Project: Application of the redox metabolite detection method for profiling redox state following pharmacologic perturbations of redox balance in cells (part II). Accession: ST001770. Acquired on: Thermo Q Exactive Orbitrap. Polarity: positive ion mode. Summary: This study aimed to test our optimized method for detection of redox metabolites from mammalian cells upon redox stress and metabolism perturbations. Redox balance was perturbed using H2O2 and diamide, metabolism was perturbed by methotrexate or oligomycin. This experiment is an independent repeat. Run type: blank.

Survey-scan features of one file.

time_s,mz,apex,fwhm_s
411,183.138,3.4e4,37
411,106.086,2.8e4,11
411,139.075,2.6e4,9
411,113.060,2.5e4,22
411,372.100,2.5e4,11
411,195.088,2.4e4,13
413,150.026,3.7e4,35
413,193.158,3.6e4,50
413,143.039,3.2e4,26
413,252.122,2.9e4,13
413,138.055,2.4e4,13
415,432.237,3.7e4,35
415,290.034,3.4e4,18
415,318.899,3.1e4,9
415,126.055,3.1e4,9
415,416.372,3.1e4,9
415,127.075,2.9e4,24
417,262.143,4.1e4,83
417,488.299,3.8e4,15
417,197.153,3.6e4,31
417,125.084,3.4e4,44
417,758.218,3.3e4,11
417,478.388,3.1e4,15
417,341.269,3.0e4,9
417,244.933,2.9e4,15
417,709.513,2.5e4,9
417,395.998,2.4e4,11
417,226.904,2.3e4,11
419,352.320,4.0e4,20
419,213.159,3.6e4,77
419,228.122,3.5e4,13
419,125.096,3.5e4,20
419,100.039,3.5e4,26
419,314.049,3.3e4,11
419,198.123,2.7e4,15
419,464.143,2.7e4,18
419,186.185,2.7e4,13
419,410.185,2.4e4,15
421,186.912,4.0e4,26
421,156.138,3.9e4,57
